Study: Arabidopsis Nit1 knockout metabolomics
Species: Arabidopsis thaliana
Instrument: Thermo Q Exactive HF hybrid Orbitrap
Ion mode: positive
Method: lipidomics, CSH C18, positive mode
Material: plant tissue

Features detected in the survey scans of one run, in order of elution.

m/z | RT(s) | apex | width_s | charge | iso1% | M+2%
708.631 | 320 | 5.9e5 | 6 | 1 | 61 | -
786.601 | 321 | 3.7e6 | 3 | 1 | 44 | 10
406.794 | 321 | 2.0e6 | 3 | - | - | -
812.581 | 321 | 1.8e6 | 4 | 1 | 47 | -
206.090 | 321 | 9.2e5 | 61 | - | - | -
786.507 | 321 | 7.3e5 | 3 | 1 | 60 | -
445.368 | 321 | 2.8e6 | 5 | 1 | 30 | -
217.089 | 321 | 1.2e6 | 14 | - | - | -
214.102 | 321 | 1.1e6 | 8 | - | - | -
141.001 | 321 | 4.4e6 | 57 | - | - | -
216.095 | 321 | 9.5e5 | 25 | - | - | -
407.296 | 322 | 9.5e5 | 4 | 2 | 26 | -
236.168 | 323 | 1.7e6 | 23 | - | - | -
551.504 | 323 | 1.6e6 | 3 | 1 | 41 | -
484.452 | 323 | 1.3e6 | 3 | 1 | 34 | -
478.390 | 323 | 6.7e5 | 8 | 1 | 41 | -
512.484 | 323 | 6.1e5 | 3 | 1 | 50 | -
441.410 | 323 | 6.6e5 | 3 | 1 | 44 | -
669.559 | 324 | 2.5e6 | 3 | 1 | 45 | 14
815.566 | 324 | 2.2e6 | 3 | 1 | 45 | 13
740.548 | 324 | 7.8e5 | 3 | 1 | 61 | -
660.558 | 324 | 5.6e6 | 3 | 1 | 46 | 12
522.598 | 324 | 3.7e6 | 3 | 1 | 45 | 7
664.604 | 324 | 2.8e6 | 4 | 1 | 53 | 14
810.609 | 324 | 2.5e6 | 4 | 1 | 56 | -
692.636 | 324 | 2.3e6 | 3 | 1 | 52 | 16
423.399 | 324 | 1.5e6 | 3 | 1 | 34 | -
567.421 | 324 | 9.1e5 | 3 | 1 | 50 | -
472.437 | 324 | 8.4e5 | 3 | 1 | 34 | -
923.518 | 324 | 8.3e5 | 3 | 1 | 72 | 59
653.455 | 324 | 7.8e5 | 2 | - | - | -
691.615 | 324 | 6.6e5 | 4 | - | - | -
615.499 | 324 | 2.9e6 | 3 | 1 | 46 | 10
745.593 | 324 | 1.5e6 | 13 | - | - | -
538.520 | 324 | 1.2e6 | 3 | 1 | 37 | -
659.537 | 324 | 1.0e6 | 3 | - | - | -
158.128 | 324 | 7.5e5 | 3 | - | - | -
597.489 | 324 | 6.9e5 | 3 | 1 | 47 | -
788.626 | 325 | 4.5e6 | 3 | 1 | 54 | 18
626.573 | 325 | 9.2e5 | 3 | 1 | 37 | -
190.149 | 326 | 3.1e6 | 3 | - | - | -
773.532 | 326 | 1.8e6 | 6 | 1 | 49 | 21
190.399 | 326 | 1.4e6 | 3 | - | - | -
489.395 | 326 | 9.5e5 | 4 | 1 | 42 | -
931.560 | 326 | 9.3e5 | 3 | 1 | 55 | -
578.524 | 326 | 7.2e5 | 4 | - | - | -
684.558 | 326 | 6.2e5 | 2 | - | - | -
184.074 | 326 | 5.6e5 | 3 | - | - | -
190.143 | 326 | 4.7e6 | 3 | - | - | -
190.394 | 326 | 2.2e6 | 3 | - | - | -
815.641 | 326 | 8.8e5 | 5 | - | - | -
798.642 | 326 | 5.6e5 | 4 | 1 | 43 | -
339.290 | 327 | 4.8e6 | 3 | 1 | 22 | -
575.504 | 327 | 5.4e6 | 4 | 1 | 43 | -
800.625 | 327 | 4.0e6 | 4 | 1 | 61 | 17
337.274 | 327 | 3.8e6 | 4 | 1 | 28 | -
593.515 | 327 | 3.4e6 | 3 | 1 | 40 | 15
311.258 | 327 | 3.0e6 | 3 | 1 | 19 | 7
577.521 | 327 | 1.5e6 | 4 | - | - | -
193.145 | 327 | 9.7e5 | 3 | - | - | -
755.568 | 327 | 7.6e5 | 2 | - | - | -
193.151 | 327 | 6.0e5 | 3 | - | - | -
263.237 | 327 | 6.0e5 | 3 | - | - | -
508.546 | 327 | 5.7e5 | 2 | - | - | -
793.523 | 328 | 7.7e5 | 5 | - | - | -
512.483 | 329 | 4.1e6 | 4 | 1 | 42 | -
756.554 | 329 | 1.7e6 | 4 | 1 | 47 | -
854.591 | 329 | 7.4e5 | 3 | - | - | -
477.446 | 329 | 9.4e5 | 3 | 1 | 45 | -
1194.820 | 330 | 4.2e6 | 3 | 1 | 86 | 35
808.585 | 330 | 1.1e6 | 3 | 1 | 47 | -
578.512 | 330 | 6.2e5 | 2 | 1 | 18 | -
681.603 | 330 | 7.7e5 | 4 | 1 | 26 | -
436.343 | 330 | 7.0e5 | 9 | - | - | -
556.531 | 331 | 4.0e6 | 3 | 1 | 36 | 9
478.390 | 331 | 6.6e5 | 7 | - | - | -
214.102 | 331 | 1.1e6 | 6 | - | - | -
594.510 | 332 | 1.7e6 | 3 | 1 | 46 | -
906.516 | 332 | 1.1e6 | 3 | - | - | -
619.531 | 332 | 9.1e5 | 3 | 1 | 61 | -
826.641 | 332 | 8.4e5 | 3 | 1 | 59 | -
226.877 | 332 | 7.5e5 | 3 | 2 | 32 | -
834.221 | 332 | 1.2e6 | 3 | 1 | 82 | 62
929.505 | 333 | 2.1e6 | 4 | 1 | 77 | 38
840.656 | 333 | 8.0e5 | 7 | 1 | 53 | -
552.433 | 333 | 1.9e6 | 5 | 1 | 51 | 17
810.626 | 333 | 6.3e5 | 2 | 1 | 61 | -
740.548 | 333 | 5.3e6 | 3 | 1 | 50 | 14
214.100 | 333 | 1.1e6 | 7 | - | - | -
905.581 | 334 | 4.1e6 | 3 | 1 | 64 | -
196.647 | 335 | 5.7e6 | 3 | 2 | 13 | -
196.653 | 335 | 3.9e6 | 3 | 2 | 13 | -
196.898 | 335 | 2.8e6 | 3 | - | - | -
817.579 | 335 | 2.8e6 | 4 | 1 | 30 | -
797.592 | 335 | 2.2e6 | 3 | 2 | 79 | -
196.903 | 335 | 1.9e6 | 3 | - | - | -
787.537 | 335 | 9.0e5 | 4 | - | - | -
184.074 | 335 | 7.6e5 | 3 | - | - | -
824.557 | 335 | 6.7e5 | 4 | - | - | -
787.005 | 335 | 6.0e5 | 2 | 1 | 56 | -
1190.891 | 335 | 5.7e5 | 2 | 2 | 102 | -
809.085 | 336 | 2.0e6 | 3 | 1 | 16 | -
131.163 | 336 | 1.6e6 | 4 | - | - | -
876.572 | 336 | 7.7e5 | 5 | - | - | -
816.576 | 336 | 5.2e6 | 4 | - | - | -
810.591 | 336 | 2.6e6 | 4 | 1 | 20 | -
341.306 | 336 | 8.4e5 | 4 | - | - | -
680.599 | 337 | 1.5e6 | 6 | - | - | -
902.649 | 337 | 2.4e6 | 3 | 1 | 59 | 16
740.520 | 337 | 1.5e6 | 3 | 1 | 34 | 8
838.558 | 337 | 8.2e5 | 5 | 1 | 46 | 11
834.601 | 338 | 9.0e5 | 3 | 1 | 52 | -
834.221 | 338 | 2.9e6 | 3 | 1 | 74 | 69
828.689 | 339 | 9.2e5 | 4 | 1 | 50 | -
868.644 | 339 | 8.7e5 | 4 | 1 | 40 | -
610.185 | 339 | 7.2e5 | 3 | 1 | 63 | 42
214.100 | 339 | 7.0e5 | 4 | - | - | -
998.290 | 339 | 6.9e5 | 3 | 1 | 93 | 104
765.551 | 339 | 5.9e5 | 2 | - | - | -
805.612 | 339 | 1.5e6 | 5 | - | - | -
619.531 | 339 | 1.1e6 | 3 | 1 | 44 | -
802.663 | 339 | 1.0e6 | 4 | - | - | -
826.640 | 339 | 7.3e5 | 3 | 1 | 36 | -
214.101 | 339 | 1.2e6 | 10 | - | - | -
414.374 | 340 | 2.2e6 | 3 | 1 | 29 | -
800.656 | 340 | 5.5e6 | 5 | 1 | 57 | -
611.556 | 340 | 4.6e6 | 7 | 1 | 51 | 13
629.567 | 340 | 3.9e6 | 4 | 1 | 45 | 14
669.559 | 340 | 2.6e6 | 4 | 1 | 50 | 13
664.604 | 340 | 2.6e6 | 4 | 1 | 46 | 11
692.637 | 340 | 1.6e6 | 5 | 1 | 53 | -
806.616 | 340 | 9.7e5 | 4 | 1 | 26 | -
325.221 | 340 | 7.5e5 | 16 | 1 | 8 | -
656.584 | 340 | 6.3e5 | 4 | 1 | 45 | -
301.141 | 342 | 3.1e6 | 7 | 1 | 18 | -
436.343 | 342 | 9.9e5 | 15 | - | - | -
413.267 | 342 | 7.6e5 | 8 | 1 | 29 | -
929.618 | 342 | 6.6e5 | 3 | 1 | 61 | 13
905.580 | 342 | 1.8e6 | 4 | 1 | 68 | 21
913.511 | 342 | 6.3e5 | 3 | 1 | 84 | 41
891.528 | 343 | 3.9e6 | 4 | 1 | 73 | 38
829.582 | 343 | 1.9e6 | 4 | 1 | 52 | 18
214.080 | 343 | 1.5e6 | 12 | - | - | -
131.163 | 343 | 1.5e6 | 8 | - | - | -
824.625 | 343 | 8.5e5 | 4 | 1 | 55 | -
550.448 | 343 | 7.7e5 | 4 | 1 | 42 | -
627.551 | 343 | 6.9e5 | 7 | 1 | 57 | -
766.653 | 343 | 1.2e6 | 6 | - | - | -
774.255 | 343 | 1.1e6 | 3 | 1 | 62 | 54
214.106 | 344 | 5.8e5 | 14 | - | - | -
812.693 | 344 | 4.7e6 | 5 | 1 | 61 | 17
788.519 | 344 | 1.2e6 | 6 | - | - | -
151.076 | 345 | 1.7e6 | 4 | 1 | 12 | -
815.637 | 345 | 1.1e6 | 4 | 1 | 39 | -
811.673 | 345 | 9.0e5 | 5 | - | - | -
767.632 | 345 | 2.0e6 | 4 | 1 | 63 | 18
547.346 | 345 | 1.1e6 | 4 | 1 | 45 | 19
828.656 | 346 | 1.9e6 | 7 | 1 | 65 | 15
760.586 | 346 | 1.2e6 | 4 | 1 | 51 | -
758.570 | 346 | 1.1e6 | 4 | 1 | 48 | -
901.550 | 346 | 7.4e5 | 4 | 1 | 56 | -
186.135 | 346 | 6.3e5 | 4 | - | - | -
897.679 | 346 | 6.1e5 | 4 | - | - | -
214.102 | 346 | 1.1e6 | 9 | - | - | -
214.074 | 346 | 5.8e5 | 8 | - | - | -
532.440 | 347 | 3.3e6 | 5 | 1 | 40 | -
540.536 | 347 | 2.4e6 | 3 | 1 | 38 | 9
800.617 | 347 | 1.6e6 | 3 | 1 | 41 | 11
791.566 | 347 | 1.4e6 | 3 | 1 | 62 | 20
896.675 | 347 | 1.1e6 | 4 | - | - | -
515.414 | 347 | 1.1e6 | 4 | 1 | 31 | -
834.600 | 347 | 9.1e5 | 3 | 1 | 48 | -
537.536 | 347 | 8.9e5 | 4 | 1 | 28 | -
692.636 | 347 | 5.8e5 | 3 | - | - | -
131.163 | 347 | 1.3e6 | 3 | - | - | -
919.559 | 347 | 5.6e5 | 4 | 1 | 66 | -
842.592 | 348 | 3.5e6 | 5 | 1 | 58 | 15
993.650 | 348 | 2.1e6 | 3 | 1 | 70 | 26
770.571 | 348 | 1.8e6 | 3 | 1 | 47 | -
850.639 | 348 | 1.7e6 | 7 | 1 | 52 | 16
868.608 | 348 | 1.2e6 | 5 | 1 | 67 | 16
747.609 | 348 | 8.5e5 | 5 | 1 | 68 | -
988.694 | 348 | 6.2e5 | 4 | 1 | 74 | -
560.472 | 348 | 5.6e5 | 4 | 1 | 34 | -
765.619 | 348 | 5.5e5 | 5 | 1 | 49 | -
366.264 | 348 | 1.4e6 | 16 | - | - | -
864.574 | 348 | 8.6e5 | 4 | - | - | -
805.613 | 348 | 6.9e5 | 4 | - | - | -
281.165 | 349 | 7.0e5 | 26 | - | - | -
503.410 | 349 | 5.7e5 | 3 | 1 | 39 | -
451.358 | 349 | 1.7e6 | 4 | - | - | -
452.363 | 349 | 8.2e5 | 4 | - | - | -
551.426 | 349 | 7.2e5 | 4 | 1 | 47 | -
629.455 | 350 | 3.1e6 | 3 | 1 | 38 | 12
313.274 | 350 | 2.6e6 | 3 | 1 | 23 | -
236.168 | 350 | 1.7e6 | 16 | - | - | -
156.113 | 350 | 1.1e6 | 18 | - | - | -
478.390 | 350 | 9.2e5 | 7 | 1 | 33 | -
659.539 | 350 | 8.6e5 | 6 | 1 | 57 | -
671.440 | 350 | 7.3e5 | 4 | 1 | 38 | 46
